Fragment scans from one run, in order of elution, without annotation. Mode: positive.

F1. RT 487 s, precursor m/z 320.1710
<mzs>100.0454 113.9617 118.9220 123.0841 130.8828 140.9513 155.0874 168.9045 180.0857 184.9066 200.9377 202.9044 214.8550 233.0500</mzs>
<intensities>572 332 331 205 497 372 213 225 207 947 207 528 938 1000</intensities>

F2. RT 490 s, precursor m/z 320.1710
<mzs>100.0429 101.0604 107.0527 125.0593 140.0614 140.9627 144.9126 184.8941 188.1049 188.9248 202.9128 202.9743 203.0332 220.9203</mzs>
<intensities>451 230 130 267 357 213 672 410 129 304 1000 88 110 235</intensities>

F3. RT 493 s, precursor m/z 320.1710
<mzs>100.0462 126.9770 144.0134 146.0998 161.0961 163.1452 179.9934 184.9085 186.9034 192.8251 202.9056 220.9252 220.9780 230.8709</mzs>
<intensities>1000 175 56 359 135 66 121 415 88 65 551 67 66 50</intensities>

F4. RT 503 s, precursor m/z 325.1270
<mzs>111.0444 111.0738 129.0687 152.0688 152.1125 155.8849 202.9070 202.9653 203.0142 220.9199 231.9024 244.8738 264.8806 288.9642</mzs>
<intensities>180 395 279 197 62 187 1000 68 47 463 266 183 142 53</intensities>

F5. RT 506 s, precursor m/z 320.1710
<mzs>100.0486 102.9958 115.9810 116.9922 125.0571 170.8530 173.0684 186.9201 188.9291 200.9183 202.9026 212.8680 220.9187 256.8201</mzs>
<intensities>788 330 233 338 156 260 316 269 206 239 1000 324 488 236</intensities>

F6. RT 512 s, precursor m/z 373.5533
<mzs>108.0418 119.0341 126.0719 131.0882 136.0610 137.0670 167.0760 177.9982 204.0607 228.9218 231.8646 240.8931 285.0443 293.8226</mzs>
<intensities>165 406 85 84 1000 111 62 99 93 64 94 63 90 58</intensities>

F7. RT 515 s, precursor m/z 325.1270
<mzs>102.9960 107.0535 127.1088 142.9443 152.9045 166.8929 170.0900 186.9147 202.9057 220.9205 222.8783 232.8912 262.8801 264.8991</mzs>
<intensities>109 358 156 255 1000 195 264 378 726 528 463 282 301 184</intensities>

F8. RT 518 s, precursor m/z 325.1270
<mzs>100.9664 111.0834 130.9547 131.8348 152.0996 171.8632 189.0525 193.2332 200.9176 202.9065 203.0634 203.2181 204.8776 220.9175</mzs>
<intensities>169 212 71 51 49 143 123 64 100 1000 44 85 127 312</intensities>

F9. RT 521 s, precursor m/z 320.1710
<mzs>100.0470 118.9226 118.9915 125.0617 135.0234 140.9537 141.8867 170.0896 182.9166 200.9186 202.9105 215.8562 220.9166 287.0856</mzs>
<intensities>1000 156 247 240 176 129 87 89 112 112 138 97 552 275</intensities>

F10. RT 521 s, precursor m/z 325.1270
<mzs>116.9660 120.8416 172.8546 178.0802 180.8952 200.8706 202.9489 214.9287 220.9165 232.8821 242.8957 245.8813 245.9427 246.8775</mzs>
<intensities>581 107 334 277 291 121 218 229 1000 189 118 105 156 480</intensities>

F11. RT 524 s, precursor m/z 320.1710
<mzs>100.0467 102.9086 108.0389 125.0045 134.1003 134.8853 140.9202 140.9501 146.0999 202.9062 208.9799 214.8694 220.9061 244.8773</mzs>
<intensities>1000 207 124 342 291 234 871 377 492 970 347 188 576 217</intensities>

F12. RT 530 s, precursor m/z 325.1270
<mzs>106.0607 109.9838 136.9155 152.9030 165.8823 168.9009 171.1111 171.1957 184.9022 202.9120 203.1600 220.9180 238.0961 238.1333</mzs>
<intensities>264 399 234 474 121 166 287 86 230 1000 111 504 224 74</intensities>

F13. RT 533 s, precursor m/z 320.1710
<mzs>100.0492 103.9499 121.0063 138.9732 139.0216 155.0006 173.9760 176.0614 180.8952 184.9091 197.8558 202.9078 220.9315 274.2595</mzs>
<intensities>536 267 125 357 67 444 172 211 111 640 298 1000 213 245</intensities>

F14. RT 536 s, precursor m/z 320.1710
<mzs>100.0477 100.9352 101.0571 120.9474 121.9516 128.9058 128.9403 138.9705 150.0227 186.9819 202.9121 220.9174 221.0057 260.8549</mzs>
<intensities>628 84 250 667 118 280 60 351 99 74 1000 357 50 259</intensities>

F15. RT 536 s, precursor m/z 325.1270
<mzs>134.8963 136.8876 140.9495 150.0557 157.1036 172.8621 176.8928 185.9041 202.9085 220.9174 220.9863 221.0891 243.0257 280.0597</mzs>
<intensities>200 183 117 291 461 278 178 86 589 1000 132 165 262 81</intensities>

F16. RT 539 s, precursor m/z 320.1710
<mzs>100.0113 100.0509 100.9245 110.9774 114.9446 144.9215 148.8387 152.9525 166.8726 184.9055 186.9521 196.1108 202.9013 220.9153</mzs>
<intensities>281 440 257 191 112 141 145 355 122 225 108 89 1000 195</intensities>

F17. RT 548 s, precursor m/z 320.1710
<mzs>100.0473 101.0640 111.8948 122.9636 136.0656 138.9654 142.9574 159.8955 182.9093 183.9131 184.9050 198.8867 202.9112 220.9235</mzs>
<intensities>445 251 146 319 217 131 126 354 262 579 117 381 1000 235</intensities>

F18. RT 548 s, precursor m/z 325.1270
<mzs>114.9693 124.0569 174.0321 184.9009 202.9051 204.8273 204.9135 220.9143 232.8913 240.8777 246.8783 264.8807 285.1542 319.8265</mzs>
<intensities>186 279 218 778 1000 201 136 589 145 196 193 362 80 84</intensities>

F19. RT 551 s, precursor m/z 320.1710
<mzs>100.0471 125.0541 140.0660 155.0805 162.0941 183.9081 184.8973 198.9243 202.9059 218.8629 221.9474 256.8219 264.1373 314.0687</mzs>
<intensities>1000 164 278 171 116 136 198 82 430 84 93 126 112 199</intensities>

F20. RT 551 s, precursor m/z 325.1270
<mzs>118.1373 128.9589 136.9356 145.0702 162.0942 187.8706 191.8539 192.8866 194.8812 202.9086 212.8850 220.9261 262.8764 264.8584</mzs>
<intensities>154 299 193 230 299 159 1000 328 430 260 157 236 333 290</intensities>

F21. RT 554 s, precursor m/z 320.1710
<mzs>100.0460 101.0479 109.0291 113.9742 114.0033 122.0139 122.9754 125.0616 174.9177 184.8969 184.9423 202.9081 274.8306 316.8081</mzs>
<intensities>1000 367 92 70 49 153 327 192 214 377 64 541 134 148</intensities>

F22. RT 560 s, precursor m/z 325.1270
<mzs>110.9697 124.9084 136.8969 136.9219 155.0894 162.9163 174.8790 184.0772 202.9041 202.9343 204.9531 220.9151 222.9228 246.8591</mzs>
<intensities>190 165 109 711 188 117 91 848 77 155 82 1000 93 683</intensities>

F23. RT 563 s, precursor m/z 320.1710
<mzs>100.0465 113.0553 125.0584 155.8668 183.1492 183.2067 186.9485 198.9403 200.9178 202.9082 215.0624 217.9153 220.8614 224.9369</mzs>
<intensities>704 413 112 182 166 229 108 106 98 1000 235 154 106 98</intensities>

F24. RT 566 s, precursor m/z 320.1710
<mzs>100.0473 114.9419 120.9489 135.1155 144.0251 152.8988 153.0072 159.8979 182.9045 183.9090 184.9062 186.9114 202.9104 220.9092</mzs>
<intensities>1000 421 152 362 147 160 146 312 333 338 215 219 722 441</intensities>

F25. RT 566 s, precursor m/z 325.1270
<mzs>107.0486 152.9057 161.0817 161.9646 161.9837 168.9103 182.9120 202.9094 202.9777 210.1078 210.1562 214.8526 220.1012 220.8727</mzs>
<intensities>190 70 120 59 58 300 108 1000 60 198 64 356 357 65</intensities>

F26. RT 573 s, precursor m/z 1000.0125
<mzs>127.0411 205.1085 340.1927 340.2703 459.0266 503.9131 726.9099 753.5115 753.7266 753.8578 753.9068 965.5211 965.6797 977.5088</mzs>
<intensities>88 39 137 35 25 50 59 1000 40 39 60 181 25 59</intensities>

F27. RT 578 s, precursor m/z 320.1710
<mzs>100.0061 100.0486 101.0430 129.0850 132.9570 140.9122 150.0347 159.8910 184.8973 194.9552 202.9065 204.9212 217.0492 219.8391</mzs>
<intensities>85 560 116 68 195 99 90 247 99 148 1000 89 209 136</intensities>

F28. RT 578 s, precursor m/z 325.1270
<mzs>106.0736 112.8717 128.8705 134.9948 181.9977 187.7823 198.8638 202.9085 202.9585 203.0337 204.9113 209.8495 214.8616 220.9166</mzs>
<intensities>115 146 422 84 290 95 140 602 104 165 136 156 156 1000</intensities>

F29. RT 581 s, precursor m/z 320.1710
<mzs>100.0500 120.9602 125.0536 144.9126 148.9110 172.9429 180.9877 184.8868 196.9606 202.9078 203.0060 203.0700 207.7932 234.0542</mzs>
<intensities>406 64 101 70 189 73 64 107 254 1000 64 89 34 226</intensities>

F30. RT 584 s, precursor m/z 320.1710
<mzs>100.0093 100.0480 118.9179 131.9232 132.8936 144.9234 150.9500 151.8927 152.9018 158.0161 162.8923 200.9318 202.9077 303.7386</mzs>
<intensities>229 651 146 238 146 137 394 310 92 190 99 347 1000 196</intensities>

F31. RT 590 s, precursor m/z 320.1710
<mzs>100.0450 101.0582 109.0629 118.9202 130.0795 142.9524 178.9846 180.0730 182.9204 184.8980 186.9233 202.9058 214.8510 220.9220</mzs>
<intensities>1000 184 259 357 181 285 184 417 246 240 191 967 288 333</intensities>

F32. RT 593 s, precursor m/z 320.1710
<mzs>100.0482 101.0369 112.0730 122.9389 125.0418 134.8990 140.9519 152.9013 159.8968 177.0536 182.9196 194.0813 202.9038 256.8260</mzs>
<intensities>863 220 142 305 418 206 263 463 149 248 279 220 1000 263</intensities>

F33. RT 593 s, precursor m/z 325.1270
<mzs>161.8929 165.9782 172.9418 178.8819 183.0987 202.9118 203.1960 204.9338 209.8764 212.1429 220.8720 220.9148 262.8674 291.1531</mzs>
<intensities>95 88 70 90 312 1000 62 59 236 81 233 320 348 55</intensities>

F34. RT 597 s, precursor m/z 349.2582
<mzs>105.0666 120.0311 131.0879 134.8935 136.9346 184.9213 204.8916 210.9408 214.8574 220.9160 230.8714 231.8590 232.8681 244.8729</mzs>
<intensities>275 170 136 309 507 199 191 133 609 367 152 151 1000 99</intensities>

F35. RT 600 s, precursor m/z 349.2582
<mzs>105.0693 109.1011 127.0385 133.1032 134.1027 152.8996 184.8955 201.9120 214.8607 216.8744 226.0814 232.8719 275.1168 296.8018</mzs>
<intensities>448 374 190 508 283 505 93 154 734 103 160 1000 123 529</intensities>

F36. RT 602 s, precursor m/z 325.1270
<mzs>107.0500 107.0829 109.0966 179.1064 202.9046 220.9219 233.1247 233.8572 236.8456 284.8617 284.9062 293.7719</mzs>
<intensities>280 323 59 131 946 1000 42 43 50 66 43 50</intensities>

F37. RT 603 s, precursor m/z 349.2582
<mzs>111.0768 121.1034 145.0901 152.8998 159.8939 178.8702 187.8753 214.8575 215.8646 230.8701 232.8689 234.8836 240.0651 253.0476</mzs>
<intensities>541 627 286 459 189 198 315 974 205 218 1000 408 190 161</intensities>

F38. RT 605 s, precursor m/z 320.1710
<mzs>100.0459 101.0541 118.0969 122.9460 125.0653 130.9839 145.0787 148.9602 152.9073 153.0194 184.9001 202.9055 228.8734 257.8355</mzs>
<intensities>549 214 458 366 169 174 371 156 347 448 172 1000 624 219</intensities>

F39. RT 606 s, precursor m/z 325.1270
<mzs>125.0641 136.9325 147.0129 159.9057 162.0785 162.1268 176.8604 178.9471 184.8994 202.9002 214.8539 220.9113 244.8745 266.8766</mzs>
<intensities>152 1000 286 210 490 140 163 173 537 472 182 584 351 139</intensities>

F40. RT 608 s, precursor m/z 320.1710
<mzs>100.0461 100.0945 104.0673 110.1050 113.9746 116.9224 148.1154 154.1017 162.0492 169.1450 202.9099 212.8600 236.8124 281.2198</mzs>
<intensities>1000 60 64 39 64 65 60 80 91 40 638 151 39 39</intensities>

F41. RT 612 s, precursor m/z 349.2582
<mzs>109.1008 129.0645 145.0957 146.9830 152.9114 155.0875 198.9178 214.8590 228.8067 230.8708 232.8718 243.8794 244.9068 262.2116</mzs>
<intensities>391 114 182 121 267 90 111 242 101 112 1000 397 82 121</intensities>

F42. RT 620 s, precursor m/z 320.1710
<mzs>115.9789 129.0114 134.8915 152.8999 161.8968 165.0605 171.0673 180.9137 181.0069 188.8965 190.9209 198.8943 202.9057 214.8652</mzs>
<intensities>251 182 484 380 256 250 82 394 86 247 215 281 1000 497</intensities>

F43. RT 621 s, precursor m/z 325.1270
<mzs>102.9257 132.0372 140.0707 152.9002 164.9787 181.8696 184.8878 188.9050 202.9091 216.8610 220.9143 222.9287 253.0132 262.8679</mzs>
<intensities>96 168 271 145 88 53 137 54 1000 114 122 170 88 176</intensities>

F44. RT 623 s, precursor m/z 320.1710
<mzs>100.0447 106.9388 114.8811 118.0818 131.0898 139.0793 173.8721 190.0803 197.8590 202.9021 202.9801 203.0334 203.0877 256.8165</mzs>
<intensities>187 431 135 119 80 85 94 118 104 1000 57 120 68 52</intensities>

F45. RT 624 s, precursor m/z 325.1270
<mzs>107.0834 116.9666 117.0713 141.9387 141.9752 153.0936 159.9133 165.8637 200.9229 202.9088 214.8528 218.8699 222.9112 322.0366</mzs>
<intensities>377 320 217 234 93 129 242 287 183 1000 251 119 386 584</intensities>

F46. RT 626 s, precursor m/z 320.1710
<mzs>100.0456 100.0938 100.8566 140.9581 145.9033 150.8370 160.0998 202.9104 203.2061 215.8622 220.9221 252.7816 252.8312 256.8177</mzs>
<intensities>1000 54 76 99 79 81 105 196 84 67 143 250 54 98</intensities>

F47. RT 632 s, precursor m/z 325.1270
<mzs>108.0635 152.8954 160.9098 162.9035 172.8574 178.9462 185.1187 202.9070 207.8832 220.9153 222.9096 240.8815 267.0779 291.8279</mzs>
<intensities>171 362 474 91 219 251 145 1000 157 149 112 351 275 595</intensities>

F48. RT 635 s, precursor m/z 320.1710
<mzs>100.0446 129.9472 136.9340 146.9155 184.9009 198.9348 202.9079 206.9839 214.8685 220.9013 234.1593 290.7976 301.0901 316.9651</mzs>
<intensities>581 204 414 469 976 452 1000 99 65 366 70 76 80 65</intensities>

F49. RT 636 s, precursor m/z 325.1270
<mzs>105.0741 120.0809 123.0799 149.9009 149.9891 152.0638 152.8990 161.9350 168.8667 191.9316 197.8569 202.9109 220.9161 281.1174</mzs>
<intensities>94 100 153 334 42 495 131 131 237 79 91 314 1000 61</intensities>

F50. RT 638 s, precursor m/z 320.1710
<mzs>100.0478 107.0876 110.9713 129.0600 140.9378 140.9789 158.9077 170.1143 173.8594 184.8947 200.9171 200.9567 201.9146 202.9086</mzs>
<intensities>439 132 142 135 126 70 82 101 56 73 76 122 120 1000</intensities>

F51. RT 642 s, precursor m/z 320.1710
<mzs>100.0460 108.0571 125.0642 148.8940 172.8570 176.8633 202.9122 203.8204 216.2238 220.9268 228.9507 230.8403 242.9003 264.1020</mzs>
<intensities>1000 447 268 194 109 119 166 164 62 126 76 78 490 151</intensities>

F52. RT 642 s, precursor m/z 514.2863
<mzs>100.0478 101.1079 102.0537 117.0479 123.0511 123.1094 136.0604 140.0691 174.8864 174.9930 206.0725 211.1747 249.0813 413.1879</mzs>
<intensities>1000 139 891 82 425 66 340 192 318 71 161 195 112 196</intensities>

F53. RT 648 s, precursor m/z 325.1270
<mzs>101.0570 103.0386 119.0492 123.0142 140.9566 158.9278 176.8912 177.8819 178.9557 200.9194 202.9052 204.9055 232.8654 262.8558</mzs>
<intensities>514 560 341 367 231 580 339 275 171 211 1000 224 128 100</intensities>

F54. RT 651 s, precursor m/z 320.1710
<mzs>100.0458 105.0732 112.1093 122.9798 125.0581 134.8843 134.9957 152.9080 156.8834 164.9218 189.0087 198.9372 202.9106 215.8705</mzs>
<intensities>1000 355 180 377 167 268 86 132 255 109 216 175 445 121</intensities>

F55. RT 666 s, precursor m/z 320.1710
<mzs>100.0469 125.0588 135.0792 140.9633 140.9847 171.9078 174.8889 179.8973 184.8992 202.9094 210.9339 214.8547 226.0886 256.2773</mzs>
<intensities>1000 210 512 109 61 855 89 61 242 675 189 186 194 62</intensities>

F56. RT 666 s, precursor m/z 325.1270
<mzs>114.8627 141.0473 153.9692 164.0584 181.8752 188.9038 190.9993 198.9263 202.9031 218.8434 220.9171 220.9920 221.2614 291.8321</mzs>
<intensities>36 27 23 77 63 113 25 131 1000 28 198 32 68 90</intensities>

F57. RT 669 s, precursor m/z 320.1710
<mzs>100.0506 100.1004 104.9685 125.0571 134.8934 134.9284 140.9515 172.8615 184.9038 202.9080 206.1741 220.9192 224.8694 258.9161</mzs>
<intensities>1000 64 113 261 95 59 429 240 368 459 94 55 55 112</intensities>

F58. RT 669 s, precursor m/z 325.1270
<mzs>118.9230 128.8718 168.9064 180.8936 182.9217 189.0161 191.0626 193.0576 202.8894 203.2276 214.8587 220.9071 232.8792 246.8642</mzs>
<intensities>285 209 441 256 379 1000 128 384 178 157 295 306 166 283</intensities>

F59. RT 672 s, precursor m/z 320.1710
<mzs>100.0456 101.0610 120.9531 129.9089 133.0690 158.9023 172.9485 180.9771 184.8940 196.8763 198.9057 199.9217 202.9091 235.0779</mzs>
<intensities>1000 378 69 47 118 68 113 213 54 77 85 215 193 37</intensities>

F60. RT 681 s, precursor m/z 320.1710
<mzs>100.0486 111.0767 121.9456 125.0557 130.9593 142.8958 166.8759 184.8954 198.9299 202.9055 214.8591 216.9311 220.9166 226.9981</mzs>
<intensities>1000 131 61 164 333 59 263 280 202 166 137 173 59 166</intensities>

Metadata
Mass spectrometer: 6530 QTOF
Sample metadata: run type: blank
Dataset: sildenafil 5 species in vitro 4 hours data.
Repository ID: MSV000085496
